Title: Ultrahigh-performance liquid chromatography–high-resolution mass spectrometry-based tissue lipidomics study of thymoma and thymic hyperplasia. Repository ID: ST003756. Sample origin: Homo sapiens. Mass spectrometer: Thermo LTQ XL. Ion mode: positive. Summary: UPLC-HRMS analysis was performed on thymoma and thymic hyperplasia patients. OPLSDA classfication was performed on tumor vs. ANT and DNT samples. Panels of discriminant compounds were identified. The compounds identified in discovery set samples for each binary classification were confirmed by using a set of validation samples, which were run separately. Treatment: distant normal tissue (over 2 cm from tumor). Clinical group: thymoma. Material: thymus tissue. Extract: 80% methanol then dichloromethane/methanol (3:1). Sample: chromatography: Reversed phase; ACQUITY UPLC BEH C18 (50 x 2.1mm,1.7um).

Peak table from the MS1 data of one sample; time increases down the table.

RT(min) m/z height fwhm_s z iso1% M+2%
16.37 865.665 8.7e3 8 1 74 -
16.37 1012.846 5.0e3 15 - - -
16.40 429.321 5.7e3 6 - - -
16.40 359.370 5.1e3 44 - - -
16.42 1069.348 4.1e4 7 1 78 48
16.42 830.842 3.7e4 11 1 53 16
16.42 897.728 1.4e4 7 1 74 -
16.42 870.689 1.1e4 8 1 61 -
16.42 871.828 6.8e3 8 - - -
16.42 980.862 5.2e3 8 - - -
16.43 102.869 6.3e4 8 - - -
16.43 1068.346 3.5e4 7 - - -
16.43 917.696 2.6e4 9 1 50 24
16.43 1039.838 2.0e4 8 1 73 23
16.43 897.741 2.0e4 7 1 66 -
16.43 102.980 1.1e4 5 - - -
16.43 953.832 1.1e4 8 - - -
16.43 224.195 9.0e3 8 2 41 -
16.43 914.778 8.1e3 10 - - -
16.43 1097.379 7.6e3 8 1 95 81
16.43 1065.853 7.1e3 7 - - -
16.43 217.691 6.9e3 9 - - -
16.43 1096.378 6.2e3 8 - - -
16.43 794.807 6.2e3 23 - - -
16.43 224.446 5.5e3 7 - - -
16.43 756.697 5.5e3 16 - - -
16.45 901.722 4.9e4 10 1 60 22
16.45 897.812 1.9e4 7 1 63 52
16.45 871.794 1.2e4 9 - - -
16.45 938.814 7.2e3 8 - - -
16.45 925.849 6.9e3 8 - - -
16.45 908.766 6.4e3 7 1 69 -
16.46 896.726 2.0e4 9 - - -
16.46 896.819 1.8e4 8 1 85 68
16.46 879.740 5.6e3 8 - - -
16.46 429.312 5.5e3 4 - - -
16.46 618.208 5.2e3 4 - - -
16.46 925.729 4.8e3 6 - - -
16.48 754.690 4.8e4 13 1 47 -
16.48 974.814 4.1e4 6 1 66 19
16.48 856.858 4.1e4 12 1 59 20
16.48 875.707 3.7e4 11 1 68 17
16.48 820.721 2.1e4 4 - - -
16.48 837.815 1.4e4 8 1 38 -
16.48 891.681 1.3e4 12 1 70 -
16.48 794.789 6.4e3 13 - - -
16.48 912.918 5.8e3 10 1 88 -
16.48 706.704 5.3e3 13 - - -
16.50 849.835 1.2e4 5 1 58 -
16.50 884.889 7.9e3 10 1 50 -
16.51 804.778 2.2e4 6 1 52 -
16.51 171.185 7.5e3 28 - - -
16.51 778.762 6.7e3 6 1 56 -
16.53 889.722 4.8e3 6 - - -
16.54 196.814 1.1e4 5 - - -
16.54 102.129 5.1e3 10 - - -
16.54 863.706 4.8e3 6 - - -
16.56 912.800 5.8e4 6 1 57 15
16.56 799.799 1.0e4 8 1 57 -
16.58 976.830 5.9e4 6 1 67 16
16.58 105.424 9.4e3 6 - - -
16.58 885.845 9.2e3 8 1 66 -
16.58 708.720 5.1e3 5 - - -
16.58 844.856 4.8e3 4 - - -
16.59 102.533 4.6e4 6 - - -
16.59 102.645 2.8e4 5 - - -
16.59 927.737 1.1e4 7 1 66 -
16.59 811.677 5.3e3 9 - - -
16.63 1142.364 1.9e4 6 1 99 81
16.63 808.722 9.4e3 7 - - -
16.63 799.677 7.5e3 6 1 68 -
16.63 798.744 5.6e3 7 - - -
16.66 851.708 3.3e4 7 1 61 -
16.66 825.693 1.7e4 10 1 51 -
16.66 868.688 8.5e3 5 - - -
16.66 820.683 5.1e3 4 - - -
16.67 847.734 5.3e4 5 1 23 -
16.67 821.773 1.8e4 5 - - -
16.67 211.691 1.1e4 7 - - -
16.67 867.681 9.0e3 11 - - -
16.67 144.065 8.7e3 16 - - -
16.67 841.667 5.0e3 6 - - -
16.69 873.735 5.9e4 3 - - -
16.69 899.748 4.3e4 3 - - -
16.69 874.807 4.3e4 6 - - -
16.69 872.924 2.3e4 5 - - -
16.69 873.671 1.7e4 5 - - -
16.69 850.758 1.4e4 7 - - -
16.69 872.563 1.1e4 10 3 232 -
16.69 903.755 1.0e4 4 - - -
16.69 797.727 8.8e3 9 - - -
16.69 175.163 7.6e3 18 - - -
16.69 824.748 6.3e3 7 - - -
16.69 524.658 6.3e3 6 - - -
16.69 522.595 5.7e3 13 - - -
16.69 211.942 5.4e3 6 - - -
16.70 218.195 3.4e4 7 2 25 -
16.70 224.699 2.5e4 7 2 43 -
16.70 273.493 2.5e4 7 - - -
16.70 899.702 2.4e4 7 1 53 -
16.70 950.798 1.8e4 6 - - -
16.70 794.791 1.7e4 8 - - -
16.70 198.703 1.6e4 7 - - -
16.70 224.950 1.4e4 7 - - -
16.70 881.755 1.4e4 8 1 68 -
16.70 955.847 1.3e4 8 - - -
16.70 873.056 1.3e4 5 - - -
16.70 872.542 1.2e4 4 3 223 -
16.70 873.007 1.2e4 6 - - -
16.70 618.205 1.2e4 6 - - -
16.70 221.411 1.1e4 4 - - -
16.70 1142.249 1.1e4 4 - - -
16.70 898.995 1.1e4 5 - - -
16.70 930.839 9.8e3 11 - - -
16.70 196.736 8.9e3 8 - - -
16.70 218.320 8.4e3 4 - - -
16.70 190.807 7.9e3 6 - - -
16.70 360.361 5.9e3 29 - - -
16.72 787.800 3.1e4 6 1 70 -
16.72 919.711 3.0e4 8 - - -
16.72 846.707 2.6e4 5 1 43 -
16.72 218.446 2.0e4 7 - - -
16.72 198.701 1.8e4 10 - - -
16.72 873.630 1.7e4 5 - - -
16.72 846.813 1.5e4 6 - - -
16.72 873.042 1.4e4 5 - - -
16.72 873.618 1.4e4 6 - - -
16.72 121.120 1.2e4 12 - - -
16.72 873.016 1.1e4 4 - - -
16.72 855.733 8.1e3 8 - - -
16.72 939.808 8.1e3 9 - - -
16.72 318.300 6.9e3 17 - - -
16.72 198.711 5.1e3 5 - - -
16.73 898.742 8.6e4 7 1 64 46
16.73 103.093 6.4e4 9 - - -
16.73 874.745 3.6e4 6 - - -
16.73 898.855 3.5e4 7 1 59 52
16.73 898.708 2.9e4 7 1 61 44
16.73 429.311 1.8e4 6 - - -
16.73 910.780 1.4e4 5 1 50 -
16.73 198.696 1.4e4 8 - - -
16.73 965.945 1.3e4 6 - - -
16.73 916.793 1.3e4 10 - - -
16.73 820.696 1.2e4 9 - - -
16.73 956.862 1.2e4 9 - - -
16.73 241.489 1.1e4 7 - - -
16.73 121.119 8.2e3 10 - - -
16.73 940.826 8.0e3 8 - - -
16.75 903.736 7.9e4 8 1 58 16
16.75 893.696 4.6e4 8 1 40 22
16.75 196.816 4.2e4 9 - - -
16.75 283.741 3.5e4 6 - - -
16.75 839.832 2.9e4 7 1 69 -
16.75 872.953 2.4e4 7 - - -
16.75 198.699 2.3e4 8 - - -
16.75 873.651 1.8e4 5 - - -
16.75 855.748 1.6e4 6 1 68 -
16.75 315.413 1.1e4 6 - - -
16.75 151.061 9.2e3 5 - - -
16.75 942.808 9.0e3 5 - - -
16.75 198.691 8.5e3 7 - - -
16.75 126.054 8.4e3 6 - - -
16.75 936.798 7.8e3 11 - - -
16.75 196.895 7.7e3 8 - - -
16.75 198.706 7.1e3 9 - - -
16.75 975.817 6.8e3 4 - - -
16.75 766.690 6.1e3 12 - - -
16.75 320.975 6.1e3 6 - - -
16.75 776.748 5.1e3 4 - - -
16.75 228.149 5.0e3 15 - - -
16.76 920.715 1.9e4 9 1 22 -
16.76 100.313 1.3e4 7 - - -
16.78 858.874 4.9e4 6 1 47 -
16.78 976.830 1.8e4 11 1 82 -
16.78 141.113 8.3e3 9 - - -
16.78 812.760 8.2e3 9 - - -
16.78 886.902 7.4e3 5 - - -
16.78 194.117 5.0e3 7 - - -
16.79 231.116 1.1e4 16 - - -
16.79 794.780 9.5e3 4 - - -
16.79 113.070 6.2e3 10 - - -
16.81 144.065 7.3e3 8 - - -
16.81 121.124 7.0e3 4 - - -
16.84 105.648 1.5e4 5 - - -
16.84 865.722 1.2e4 5 - - -
16.84 891.739 8.7e3 6 1 46 -
16.84 839.708 7.9e3 8 1 63 -
16.84 813.692 7.4e3 7 - - -
16.84 927.793 7.2e3 7 - - -
16.86 102.757 6.0e4 10 - - -
16.86 978.845 5.6e4 8 1 65 21
16.86 912.798 4.5e4 7 1 56 -
16.86 102.869 3.7e4 7 - - -
16.86 929.754 9.7e3 7 - - -
16.86 930.756 9.4e3 6 - - -
16.86 116.106 7.7e3 7 - - -
16.86 136.061 6.6e3 9 - - -
16.86 378.999 6.6e3 10 - - -
16.86 100.075 5.5e3 9 - - -
16.86 134.986 5.5e3 8 - - -
16.86 158.964 4.8e3 11 - - -
16.87 116.143 5.4e4 10 - - -
16.87 324.216 4.5e4 10 1 14 -
16.87 145.169 4.3e4 11 - - -
16.87 117.138 2.1e4 11 - - -
16.87 105.872 1.3e4 5 - - -
16.87 940.828 1.2e4 8 1 61 -
16.87 143.154 6.4e3 5 - - -
16.87 945.725 5.9e3 5 - - -
16.89 436.341 3.9e4 10 - - -
16.89 221.060 2.6e4 13 - - -
16.89 708.509 6.8e3 14 - - -
16.89 250.972 4.8e3 7 - - -
16.91 826.774 6.5e3 7 - - -
16.91 388.342 4.7e3 10 - - -
16.92 432.236 5.0e3 6 - - -
16.92 228.989 4.9e3 9 - - -
16.95 905.774 7.7e3 5 - - -
16.97 875.846 5.3e4 3 - - -
16.97 902.782 4.1e4 6 - - -
16.97 848.725 4.0e4 6 1 42 -
16.97 921.726 2.1e4 10 - - -
16.97 875.695 2.1e4 7 - - -
16.97 874.990 2.1e4 7 - - -
16.97 848.825 1.9e4 10 - - -
16.97 874.528 1.6e4 7 2 103 -
16.97 849.713 1.3e4 6 - - -
16.97 901.039 1.0e4 6 - - -
16.97 875.156 9.6e3 5 - - -
16.97 212.446 7.7e3 5 - - -
16.98 875.868 4.7e4 4 1 29 -
16.98 273.493 3.8e4 4 - - -
16.98 896.716 3.6e4 7 1 34 -
16.98 198.697 3.5e4 8 - - -
16.98 225.203 3.1e4 7 2 41 -
16.98 794.781 2.7e4 9 - - -
16.98 874.570 2.1e4 8 3 208 -
16.98 618.197 2.1e4 5 - - -
16.98 874.541 1.8e4 7 2 75 -
16.98 875.617 1.8e4 4 - - -
16.98 901.693 1.8e4 4 - - -
16.98 874.513 1.5e4 6 2 106 -
16.98 218.824 1.4e4 6 - - -
16.98 241.484 1.2e4 6 - - -
16.98 875.091 1.2e4 6 - - -
16.98 221.915 1.1e4 6 - - -
16.98 876.056 1.1e4 9 - - -
16.98 256.175 1.0e4 11 - - -
16.98 222.043 7.9e3 4 - - -
16.98 198.688 6.9e3 9 - - -
17.00 905.752 5.8e4 11 - - -
17.00 218.699 5.4e4 7 2 24 -
17.00 877.818 4.8e4 5 - - -
17.00 895.712 3.7e4 9 - - -
17.00 218.950 2.9e4 7 - - -
17.00 198.695 2.5e4 6 - - -
17.00 794.794 2.4e4 9 - - -
17.00 198.699 2.2e4 9 - - -
17.00 875.142 1.9e4 4 2 149 -
17.00 225.453 1.8e4 7 - - -
17.00 198.692 1.8e4 7 - - -
17.00 879.809 1.7e4 12 - - -
17.00 965.927 1.6e4 9 - - -
17.00 212.195 1.5e4 8 - - -
17.00 918.810 1.4e4 6 - - -
17.00 942.831 1.3e4 8 - - -
17.00 883.770 1.3e4 9 - - -
17.00 857.758 1.2e4 7 - - -
17.00 198.706 1.2e4 7 - - -
17.00 190.803 9.3e3 7 - - -
17.00 575.468 8.6e3 9 - - -
17.01 283.741 4.5e4 8 - - -
17.01 900.890 3.4e4 10 1 62 43
17.01 849.736 3.3e4 6 - - -
17.01 901.724 2.2e4 4 - - -
17.01 900.912 1.9e4 7 - - -
17.01 100.089 1.5e4 5 - - -
17.01 100.092 1.4e4 8 - - -
17.01 524.452 1.4e4 5 - - -
17.01 601.485 1.2e4 11 - - -
17.01 944.823 8.3e3 12 - - -
17.03 874.872 7.4e4 8 1 41 -
17.03 196.810 5.5e4 4 - - -
17.03 198.702 3.9e4 5 - - -
17.03 900.722 3.6e4 9 1 66 -
17.03 904.842 3.1e4 7 - - -
17.03 853.724 2.5e4 14 1 76 35
17.03 957.864 1.5e4 11 - - -
17.03 839.745 1.4e4 7 - - -
17.03 857.777 1.1e4 4 - - -
17.03 315.408 9.6e3 9 - - -
17.03 958.880 9.5e3 11 - - -
17.03 827.708 8.7e3 6 - - -
17.03 823.784 8.6e3 11 - - -
17.04 841.847 5.4e4 7 1 52 -
17.04 103.316 5.0e4 11 - - -
17.04 906.755 3.1e4 11 1 28 -
17.04 928.860 1.8e4 8 - - -
17.04 100.537 1.6e4 7 - - -
17.04 922.729 1.5e4 10 - - -
17.04 198.709 1.3e4 3 - - -
17.04 231.116 1.0e4 4 - - -
17.04 806.719 8.2e3 6 - - -
17.04 897.771 7.2e3 12 - - -
17.06 815.832 1.7e4 6 - - -
17.06 906.825 1.6e4 9 - - -
17.06 856.773 1.2e4 4 - - -
17.06 928.790 8.2e3 4 - - -
17.06 780.706 7.1e3 13 - - -
17.06 818.722 6.9e3 9 - - -
17.07 903.777 6.7e3 4 - - -
17.09 102.981 3.0e4 10 - - -
17.09 708.509 8.7e3 10 - - -
17.10 978.845 1.4e4 9 - - -
17.10 171.185 8.7e3 12 - - -
17.10 870.753 7.3e3 12 - - -
17.10 212.149 6.6e3 9 - - -
17.10 151.096 5.6e3 9 - - -
17.10 516.424 4.9e3 8 - - -
17.12 980.860 2.6e4 7 1 90 24
17.12 110.059 9.0e3 11 - - -
17.12 832.772 5.3e3 5 - - -
17.13 942.844 2.1e4 8 1 85 -
17.13 893.754 1.1e4 6 1 75 -
17.13 101.872 1.0e4 4 - - -
17.13 890.838 9.2e3 4 - - -
17.13 113.070 6.7e3 21 - - -
17.15 867.738 1.4e4 7 1 52 -
17.15 141.113 8.1e3 14 - - -
17.15 841.723 7.7e3 7 1 80 -
17.15 845.697 6.0e3 4 - - -
17.17 436.340 3.6e4 10 - - -
17.17 829.723 1.7e4 6 1 54 -
17.17 158.964 6.1e3 7 - - -
17.18 324.216 5.3e4 10 1 13 -
17.18 125.107 1.7e4 12 - - -
17.18 880.830 7.8e3 5 - - -
17.20 114.065 5.2e3 10 - - -
17.21 526.291 2.2e4 7 1 20 -
17.21 930.885 6.6e3 14 - - -
17.23 103.540 4.8e4 6 - - -
17.23 196.814 3.0e4 13 - - -
17.23 877.970 1.3e4 5 - - -
17.23 100.761 9.8e3 9 - - -
17.23 748.526 6.7e3 6 - - -
17.23 940.830 5.2e3 7 - - -
17.25 103.316 2.8e4 6 - - -
17.25 909.774 1.1e4 11 - - -
17.25 315.399 6.9e3 5 - - -
17.26 881.753 8.2e4 10 - - -
17.26 903.848 6.7e4 5 1 58 -
17.26 956.861 5.8e4 10 1 68 -
17.26 103.205 5.3e4 6 - - -
17.26 923.741 2.6e4 9 1 53 -
17.26 225.707 2.2e4 8 2 45 -
17.26 877.691 1.8e4 6 - - -
17.26 219.454 1.7e4 7 - - -
17.26 877.066 1.3e4 6 - - -
17.26 225.957 1.3e4 7 - - -
17.26 877.083 1.3e4 5 - - -
17.26 603.439 9.0e3 6 - - -
17.26 222.419 9.0e3 5 - - -
17.26 859.764 7.9e3 13 - - -
17.26 219.328 7.9e3 5 - - -
17.26 603.469 7.3e3 5 - - -
17.26 222.547 6.0e3 5 - - -
17.26 867.769 5.8e3 6 - - -
17.26 806.758 5.5e3 15 - - -
17.27 877.755 6.2e4 5 1 41 -
17.27 219.203 3.5e4 7 2 26 -
17.27 273.493 2.8e4 5 - - -
17.27 897.727 2.8e4 10 1 68 32
17.27 877.730 2.8e4 6 - - -
17.27 198.701 2.6e4 8 - - -
17.27 794.793 2.2e4 8 - - -
17.27 877.701 2.1e4 5 - - -
17.27 877.900 2.1e4 5 - - -
17.27 859.791 1.7e4 7 - - -
17.27 883.759 1.6e4 10 - - -
17.27 877.048 1.5e4 6 - - -
17.27 876.533 1.3e4 6 2 83 -
17.27 877.136 1.3e4 5 - - -
17.27 577.443 1.2e4 5 - - -
17.27 212.699 1.1e4 6 - - -
17.27 885.789 9.8e3 8 - - -
17.27 931.820 9.7e3 7 - - -
17.27 198.708 9.6e3 9 - - -
17.27 877.172 9.1e3 5 2 134 -
17.27 877.096 8.7e3 5 - - -
17.27 175.163 8.5e3 11 - - -
17.29 876.877 5.7e4 6 1 66 21
17.29 876.713 5.3e4 7 1 62 -
17.29 196.818 3.8e4 7 - - -
17.29 902.898 3.5e4 7 1 67 42
17.29 877.879 3.2e4 6 - - -
17.29 876.661 2.7e4 4 1 70 -
17.29 198.705 2.2e4 7 - - -
17.29 905.803 1.9e4 7 - - -
17.29 877.660 1.8e4 4 - - -
17.29 906.813 1.8e4 6 - - -
